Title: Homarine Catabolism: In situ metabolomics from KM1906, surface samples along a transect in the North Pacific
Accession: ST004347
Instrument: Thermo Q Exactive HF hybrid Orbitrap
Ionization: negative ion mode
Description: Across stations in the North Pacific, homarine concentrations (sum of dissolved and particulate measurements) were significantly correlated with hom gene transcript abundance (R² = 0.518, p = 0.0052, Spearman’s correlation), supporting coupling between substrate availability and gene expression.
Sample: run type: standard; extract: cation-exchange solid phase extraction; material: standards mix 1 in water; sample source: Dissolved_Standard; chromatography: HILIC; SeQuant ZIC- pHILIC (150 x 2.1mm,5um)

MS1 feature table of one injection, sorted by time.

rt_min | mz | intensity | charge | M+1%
20.04 | 299.259 | 8.4e4 | - | -
20.04 | 203.128 | 7.7e4 | - | -
20.04 | 95.975 | 7.6e4 | - | -
20.04 | 136.941 | 7.2e4 | - | -
20.04 | 100.039 | 6.4e4 | - | -
20.04 | 98.035 | 5.9e4 | - | -
20.04 | 88.047 | 5.8e4 | - | -
20.04 | 138.970 | 5.3e4 | - | -
20.05 | 69.008 | 8.1e4 | - | -
20.07 | 63.961 | 6.4e4 | - | -
20.07 | 113.023 | 5.6e4 | - | -
20.09 | 165.040 | 8.5e4 | - | -
20.09 | 414.876 | 8.4e4 | - | -
20.10 | 276.932 | 7.9e4 | - | -
20.10 | 318.848 | 7.1e4 | - | -
20.10 | 175.024 | 6.3e4 | - | -
20.12 | 172.142 | 1.1e5 | - | -
20.15 | 107.933 | 2.2e5 | - | -
20.15 | 125.899 | 1.0e5 | - | -
20.15 | 148.112 | 9.0e4 | - | -
20.16 | 122.035 | 4.5e5 | - | -
20.16 | 131.035 | 3.3e5 | - | -
20.16 | 119.024 | 1.6e5 | - | -
20.16 | 146.035 | 1.6e5 | - | -
20.16 | 89.013 | 1.4e5 | - | -
20.16 | 226.875 | 1.2e5 | - | -
20.16 | 228.089 | 9.6e4 | - | -
20.16 | 120.019 | 7.4e4 | - | -
20.16 | 159.011 | 6.6e4 | - | -
20.16 | 112.039 | 6.0e4 | - | -
20.18 | 65.013 | 4.6e5 | - | -
20.18 | 82.029 | 4.1e5 | - | -
20.18 | 107.024 | 3.2e5 | - | -
20.18 | 95.024 | 3.2e5 | - | -
20.18 | 66.009 | 3.2e5 | - | -
20.18 | 61.000 | 3.0e5 | - | -
20.18 | 65.997 | 2.7e5 | - | -
20.18 | 110.035 | 2.6e5 | - | -
20.18 | 108.019 | 2.3e5 | - | -
20.18 | 111.055 | 2.2e5 | - | -
20.18 | 90.009 | 2.0e5 | - | -
20.18 | 138.066 | 1.9e5 | - | -
20.18 | 187.062 | 1.9e5 | - | -
20.18 | 166.061 | 1.3e5 | - | -
20.18 | 116.024 | 1.1e5 | - | -
20.18 | 134.071 | 9.6e4 | - | -
20.18 | 76.003 | 8.5e4 | - | -
20.18 | 165.077 | 8.1e4 | - | -
20.18 | 129.030 | 6.9e4 | - | -
20.18 | 94.004 | 6.1e4 | - | -
20.19 | 315.808 | 6.6e4 | - | -
20.21 | 158.016 | 6.6e4 | - | -
20.22 | 110.043 | 8.8e4 | - | -
20.22 | 339.200 | 5.7e4 | - | -
20.24 | 473.283 | 9.7e4 | - | -
20.24 | 285.244 | 9.2e4 | - | -
20.24 | 320.896 | 8.8e4 | - | -
20.24 | 335.902 | 6.5e4 | - | -
20.24 | 341.109 | 6.3e4 | - | -
20.24 | 215.092 | 6.0e4 | - | -
20.25 | 156.996 | 8.3e4 | - | -
20.25 | 228.871 | 7.2e4 | - | -
20.25 | 209.975 | 6.4e4 | - | -
20.28 | 61.115 | 1.4e5 | - | -
20.30 | 414.876 | 9.2e4 | - | -
20.30 | 196.866 | 8.5e4 | - | -
20.32 | 239.871 | 1.0e5 | - | -
20.32 | 170.027 | 5.4e4 | - | -
20.33 | 110.035 | 3.3e5 | - | -
20.33 | 121.040 | 3.1e5 | - | -
20.33 | 147.067 | 2.4e5 | - | -
20.33 | 127.050 | 1.1e5 | - | -
20.33 | 135.055 | 1.0e5 | - | -
20.33 | 276.932 | 7.7e4 | - | -
20.33 | 398.873 | 7.6e4 | - | -
20.33 | 199.062 | 6.8e4 | - | -
20.33 | 217.072 | 5.7e4 | - | -
20.35 | 61.115 | 1.3e5 | - | -
20.35 | 141.091 | 6.6e4 | - | -
20.35 | 297.280 | 5.6e4 | - | -
20.36 | 193.073 | 9.7e4 | - | -
20.36 | 174.066 | 8.9e4 | - | -
20.36 | 169.123 | 5.5e4 | - | -
20.38 | 149.008 | 6.0e4 | - | -
20.39 | 61.001 | 2.4e5 | - | -
20.39 | 205.072 | 1.2e5 | - | -
20.39 | 118.941 | 1.1e5 | - | -
20.39 | 212.133 | 8.9e4 | - | -
20.39 | 144.975 | 8.6e4 | - | -
20.39 | 160.062 | 6.0e4 | - | -
20.41 | 224.930 | 6.7e4 | - | -
20.42 | 108.019 | 4.0e5 | - | -
20.42 | 107.024 | 4.0e5 | - | -
20.42 | 90.009 | 2.3e5 | - | -
20.42 | 152.046 | 2.0e5 | - | -
20.42 | 172.062 | 1.6e5 | - | -
20.42 | 179.057 | 1.3e5 | - | -
20.42 | 140.046 | 1.3e5 | - | -
20.42 | 178.062 | 1.2e5 | - | -
20.42 | 225.089 | 1.0e5 | - | -
20.42 | 96.056 | 9.9e4 | - | -
20.42 | 100.039 | 9.7e4 | - | -
20.42 | 200.094 | 9.0e4 | - | -
20.42 | 184.062 | 8.4e4 | - | -
20.42 | 165.040 | 8.2e4 | - | -
20.42 | 142.040 | 8.0e4 | - | -
20.42 | 135.030 | 7.8e4 | - | -
20.42 | 110.024 | 7.6e4 | - | -
20.42 | 115.014 | 7.5e4 | - | -
20.42 | 154.061 | 6.9e4 | - | -
20.42 | 155.045 | 6.1e4 | - | -
20.42 | 232.084 | 5.9e4 | - | -
20.42 | 185.118 | 5.9e4 | - | -
20.42 | 210.078 | 5.8e4 | - | -
20.42 | 151.050 | 5.3e4 | - | -
20.44 | 133.051 | 2.8e5 | - | -
20.44 | 137.035 | 1.8e5 | - | -
20.44 | 146.035 | 1.5e5 | - | -
20.44 | 139.050 | 1.1e5 | - | -
20.44 | 108.056 | 8.3e4 | - | -
20.44 | 231.124 | 6.6e4 | - | -
20.44 | 316.848 | 6.3e4 | - | -
20.45 | 98.035 | 1.0e5 | - | -
20.47 | 236.870 | 8.4e4 | - | -
20.48 | 155.107 | 7.2e4 | - | -
20.48 | 311.902 | 7.2e4 | - | -
20.48 | 215.128 | 6.4e4 | - | -
20.50 | 102.063 | 7.4e4 | - | -
20.51 | 130.094 | 9.1e4 | - | -
20.51 | 174.947 | 5.7e4 | - | -
20.53 | 295.264 | 1.0e5 | - | -
20.53 | 199.007 | 5.7e4 | - | -
20.55 | 132.029 | 8.4e4 | - | -
20.55 | 116.079 | 6.9e4 | - | -
20.56 | 146.985 | 1.8e5 | - | -
20.56 | 138.030 | 1.2e5 | - | -
20.56 | 93.017 | 8.0e4 | - | -
20.56 | 88.003 | 5.5e4 | - | -
20.58 | 141.000 | 2.4e5 | - | -
20.58 | 228.932 | 2.0e5 | - | -
20.58 | 212.018 | 1.2e5 | - | -
20.58 | 217.072 | 8.2e4 | - | -
20.59 | 118.040 | 4.3e5 | - | -
20.59 | 157.051 | 4.2e5 | - | -
20.59 | 392.863 | 1.5e5 | - | -
20.59 | 185.082 | 1.2e5 | - | -
20.59 | 234.932 | 8.1e4 | - | -
20.59 | 191.093 | 7.5e4 | - | -
20.59 | 189.040 | 6.0e4 | - | -
20.59 | 294.994 | 5.8e4 | - | -
20.59 | 185.118 | 5.6e4 | - | -
20.61 | 156.996 | 9.8e4 | - | -
20.61 | 164.082 | 7.9e4 | - | -
20.61 | 173.008 | 6.5e4 | - | -
20.61 | 339.200 | 5.6e4 | - | -
20.62 | 151.039 | 6.7e4 | - | -
20.64 | 175.097 | 1.0e5 | - | -
20.64 | 313.811 | 8.4e4 | - | -
20.64 | 141.091 | 7.3e4 | - | -
20.65 | 473.282 | 8.3e4 | - | -
20.65 | 335.902 | 6.8e4 | - | -
20.65 | 170.027 | 5.7e4 | - | -
20.68 | 235.953 | 1.6e5 | - | -
20.68 | 227.033 | 1.0e5 | - | -
20.68 | 224.930 | 8.0e4 | - | -
20.68 | 163.024 | 7.4e4 | - | -
20.68 | 124.001 | 6.1e4 | - | -
20.68 | 99.008 | 5.4e4 | - | -
20.70 | 212.132 | 1.2e5 | - | -
20.70 | 318.848 | 6.8e4 | - | -
20.70 | 274.881 | 5.4e4 | - | -
20.71 | 61.017 | 1.1e5 | - | -
20.73 | 315.848 | 6.1e4 | - | -
20.74 | 95.024 | 3.7e5 | - | -
20.74 | 107.043 | 3.1e5 | - | -
20.74 | 227.028 | 1.1e5 | - | -
20.74 | 99.044 | 9.4e4 | - | -
20.74 | 112.039 | 6.6e4 | - | -
20.76 | 130.040 | 4.1e5 | - | -
20.76 | 118.040 | 3.3e5 | - | -
20.76 | 129.018 | 2.2e5 | - | -
20.76 | 125.035 | 2.1e5 | - | -
20.76 | 90.009 | 1.8e5 | - | -
20.76 | 146.071 | 1.5e5 | - | -
20.76 | 164.046 | 1.4e5 | - | -
20.76 | 216.089 | 1.4e5 | - | -
20.76 | 133.040 | 1.3e5 | - | -
20.76 | 135.055 | 1.1e5 | - | -
20.76 | 120.019 | 1.0e5 | - | -
20.76 | 151.050 | 9.6e4 | - | -
20.76 | 174.067 | 8.7e4 | - | -
20.76 | 112.998 | 8.2e4 | - | -
20.76 | 199.061 | 7.0e4 | - | -
20.76 | 116.079 | 7.0e4 | - | -
20.76 | 311.169 | 6.7e4 | - | -
20.77 | 131.035 | 4.8e5 | - | -
20.77 | 66.009 | 3.6e5 | - | -
20.77 | 157.051 | 3.6e5 | - | -
20.77 | 110.035 | 3.1e5 | - | -
20.77 | 187.062 | 3.1e5 | - | -
20.77 | 108.019 | 3.0e5 | - | -
20.77 | 119.024 | 2.2e5 | - | -
20.77 | 243.197 | 1.1e5 | - | -
20.77 | 228.089 | 1.0e5 | - | -
20.77 | 154.061 | 1.0e5 | - | -
20.77 | 108.039 | 1.0e5 | - | -
20.77 | 159.030 | 9.8e4 | - | -
20.77 | 183.067 | 9.7e4 | - | -
20.77 | 176.046 | 8.9e4 | - | -
20.77 | 184.062 | 8.6e4 | - | -
20.77 | 137.046 | 8.1e4 | - | -
20.77 | 243.100 | 7.8e4 | - | -
20.77 | 135.030 | 7.5e4 | - | -
20.77 | 162.893 | 7.3e4 | - | -
20.77 | 127.050 | 7.0e4 | - | -
20.77 | 219.088 | 6.3e4 | - | -
20.77 | 124.023 | 6.3e4 | - | -
20.79 | 396.865 | 8.1e4 | - | -
20.79 | 107.037 | 6.9e4 | - | -
20.81 | 285.244 | 8.2e4 | - | -
20.81 | 113.023 | 7.3e4 | - | -
20.81 | 129.030 | 6.4e4 | - | -
20.82 | 119.060 | 5.5e4 | - | -
20.84 | 292.892 | 2.1e5 | - | -
20.84 | 61.115 | 1.5e5 | - | -
20.84 | 201.113 | 7.0e4 | - | -
20.84 | 315.808 | 6.7e4 | - | -
20.84 | 228.050 | 6.7e4 | - | -
20.84 | 99.008 | 6.7e4 | - | -
20.85 | 122.966 | 1.9e5 | - | -
20.85 | 145.086 | 1.5e5 | - | -
20.85 | 212.958 | 1.3e5 | - | -
20.85 | 231.124 | 7.7e4 | - | -
20.87 | 123.901 | 2.1e5 | - | -
20.87 | 188.939 | 1.5e5 | - | -
20.87 | 133.059 | 9.2e4 | - | -
20.88 | 122.035 | 4.5e5 | - | -
20.88 | 84.019 | 1.1e5 | - | -
20.88 | 193.073 | 9.6e4 | - | -
20.88 | 179.057 | 8.3e4 | - | -
20.88 | 163.024 | 6.4e4 | - | -
20.88 | 104.024 | 5.9e4 | - | -
20.88 | 185.118 | 5.5e4 | - | -
20.90 | 227.129 | 6.8e4 | - | -
20.90 | 128.034 | 6.0e4 | - | -
20.91 | 61.001 | 2.3e5 | - | -
20.91 | 250.948 | 1.6e5 | - | -
20.91 | 199.007 | 6.5e4 | - | -
20.93 | 78.966 | 1.3e5 | - | -
20.93 | 196.866 | 9.5e4 | - | -
20.93 | 398.873 | 9.0e4 | - | -
20.93 | 203.128 | 8.0e4 | - | -
20.93 | 210.079 | 6.5e4 | - | -
20.93 | 165.077 | 6.4e4 | - | -
20.93 | 199.134 | 5.5e4 | - | -
20.94 | 228.871 | 9.5e4 | - | -
20.94 | 199.097 | 8.3e4 | - | -
20.94 | 390.833 | 7.6e4 | - | -
20.94 | 135.035 | 5.8e4 | - | -
20.97 | 96.976 | 4.9e5 | - | -
20.97 | 173.957 | 4.6e5 | - | -
20.97 | 233.924 | 1.2e5 | - | -
20.97 | 166.957 | 1.2e5 | - | -
20.97 | 339.904 | 9.1e4 | - | -
20.97 | 320.896 | 7.1e4 | - | -
20.97 | 311.902 | 6.9e4 | - | -
20.99 | 122.035 | 2.8e5 | - | -
20.99 | 234.932 | 1.0e5 | - | -
20.99 | 236.870 | 8.8e4 | - | -
20.99 | 341.109 | 8.5e4 | - | -
20.99 | 107.037 | 6.4e4 | - | -
21.00 | 276.932 | 7.3e4 | - | -
21.02 | 186.158 | 9.0e4 | - | -
21.02 | 156.908 | 8.5e4 | - | -
21.02 | 160.062 | 5.9e4 | - | -
21.03 | 89.013 | 1.5e5 | - | -
21.03 | 119.060 | 8.5e4 | - | -
21.03 | 142.040 | 6.7e4 | - | -
21.03 | 61.036 | 6.6e4 | - | -
21.03 | 149.008 | 6.1e4 | - | -
21.05 | 120.019 | 1.2e5 | - | -
21.05 | 165.077 | 9.6e4 | - | -
21.05 | 215.093 | 7.4e4 | - | -
21.05 | 169.051 | 7.1e4 | - | -
21.05 | 191.093 | 6.6e4 | - | -
21.05 | 135.067 | 6.2e4 | - | -
21.05 | 151.039 | 5.4e4 | - | -
21.07 | 66.009 | 3.0e5 | - | -
21.07 | 194.939 | 2.1e5 | - | -
21.07 | 150.030 | 1.4e5 | - | -
21.07 | 210.078 | 7.7e4 | - | -
21.07 | 200.057 | 7.5e4 | - | -
21.08 | 98.035 | 6.4e4 | - | -
21.08 | 158.035 | 5.6e4 | - | -
21.10 | 179.057 | 8.0e4 | - | -
21.10 | 133.059 | 7.8e4 | - | -
21.10 | 354.878 | 7.1e4 | - | -
21.10 | 436.858 | 7.0e4 | - | -
21.11 | 96.976 | 4.8e5 | - | -
21.11 | 164.082 | 8.0e4 | - | -
21.11 | 183.067 | 7.8e4 | - | -
21.11 | 113.060 | 7.3e4 | - | -
21.11 | 132.019 | 6.7e4 | - | -
21.13 | 117.091 | 1.0e5 | - | -
21.13 | 155.045 | 5.6e4 | - | -
21.16 | 61.000 | 3.2e5 | - | -
21.16 | 200.094 | 7.1e4 | - | -
21.16 | 294.993 | 6.3e4 | - | -
21.17 | 156.056 | 7.3e4 | - | -
21.20 | 200.173 | 9.0e4 | - | -
21.20 | 154.061 | 6.3e4 | - | -
21.20 | 116.079 | 6.3e4 | - | -
21.20 | 215.128 | 5.8e4 | - | -
21.22 | 473.282 | 7.0e4 | - | -
21.23 | 316.847 | 7.0e4 | - | -
21.23 | 63.961 | 5.2e4 | - | -
21.25 | 96.968 | 2.7e5 | - | -
21.25 | 156.996 | 7.5e4 | - | -
21.25 | 158.016 | 7.2e4 | - | -
21.25 | 184.967 | 5.8e4 | - | -
21.26 | 398.873 | 6.9e4 | - | -
21.26 | 228.871 | 6.0e4 | - | -
21.26 | 208.934 | 5.8e4 | - | -
21.26 | 118.926 | 5.6e4 | - | -
21.26 | 173.008 | 5.3e4 | - | -
21.28 | 174.961 | 7.8e4 | - | -
21.28 | 201.113 | 7.7e4 | - | -
21.28 | 306.857 | 6.8e4 | - | -
21.30 | 189.113 | 1.0e5 | - | -
21.30 | 257.925 | 6.2e4 | - | -
21.31 | 91.021 | 3.4e5 | - | -
21.31 | 174.954 | 3.0e5 | - | -
21.31 | 212.018 | 1.2e5 | - | -
21.31 | 234.921 | 1.1e5 | - | -
21.31 | 112.998 | 6.1e4 | - | -
21.33 | 161.082 | 1.2e5 | - | -
21.33 | 205.072 | 1.1e5 | - | -
21.33 | 164.082 | 9.0e4 | - | -
21.33 | 135.019 | 7.4e4 | - | -
21.33 | 159.030 | 6.5e4 | - | -
21.33 | 182.009 | 5.8e4 | - | -
21.34 | 130.040 | 4.9e5 | - | -
21.34 | 118.040 | 4.6e5 | - | -
21.34 | 150.066 | 4.3e5 | - | -
21.34 | 95.024 | 4.1e5 | - | -
21.34 | 107.024 | 4.0e5 | - | -
21.34 | 157.051 | 3.6e5 | - | -
21.34 | 66.009 | 3.2e5 | - | -
21.34 | 159.067 | 3.1e5 | - | -
21.34 | 124.051 | 2.9e5 | - | -
21.34 | 125.035 | 2.9e5 | - | -
21.34 | 133.051 | 2.9e5 | - | -
21.34 | 121.040 | 2.9e5 | - | -
21.34 | 90.009 | 2.8e5 | - | -
21.34 | 187.062 | 2.7e5 | - | -
21.34 | 119.024 | 2.7e5 | - | -
21.34 | 177.077 | 2.5e5 | - | -
21.34 | 162.066 | 2.4e5 | - | -
21.34 | 160.051 | 2.2e5 | - | -
21.34 | 93.008 | 2.2e5 | - | -
21.34 | 149.046 | 2.2e5 | - | -
21.34 | 147.067 | 2.2e5 | - | -
21.34 | 173.046 | 2.2e5 | - | -
21.34 | 144.056 | 2.1e5 | - | -
21.34 | 172.062 | 2.1e5 | - | -
21.34 | 146.035 | 2.1e5 | - | -
21.34 | 116.024 | 2.0e5 | - | -
21.34 | 166.061 | 2.0e5 | - | -
21.34 | 146.071 | 2.0e5 | - | -
21.34 | 137.035 | 2.0e5 | - | -
21.34 | 191.056 | 1.7e5 | - | -
21.34 | 202.073 | 1.6e5 | - | -
21.34 | 99.019 | 1.6e5 | - | -
21.34 | 135.055 | 1.6e5 | - | -
21.34 | 201.077 | 1.6e5 | - | -
21.34 | 133.040 | 1.6e5 | - | -
21.34 | 204.089 | 1.5e5 | - | -
21.34 | 198.078 | 1.5e5 | - | -
21.34 | 69.008 | 1.5e5 | - | -
21.34 | 89.013 | 1.5e5 | - | -
21.34 | 139.050 | 1.4e5 | - | -
21.34 | 188.057 | 1.3e5 | - | -
21.34 | 108.056 | 1.3e5 | - | -
21.34 | 191.093 | 1.2e5 | - | -
21.34 | 127.050 | 1.2e5 | - | -
21.34 | 184.062 | 1.1e5 | - | -
21.34 | 174.067 | 1.1e5 | - | -
21.34 | 178.061 | 1.1e5 | - | -
21.34 | 100.039 | 1.1e5 | - | -
21.34 | 183.067 | 1.1e5 | - | -
21.34 | 227.024 | 1.0e5 | - | -
21.34 | 217.072 | 1.0e5 | - | -
21.34 | 165.077 | 1.0e5 | - | -
21.34 | 160.062 | 9.1e4 | - | -
21.34 | 137.046 | 8.8e4 | - | -
21.34 | 151.062 | 8.4e4 | - | -
21.34 | 176.046 | 7.9e4 | - | -
21.34 | 339.200 | 7.3e4 | - | -
21.34 | 118.941 | 7.1e4 | - | -
21.34 | 76.003 | 6.0e4 | - | -
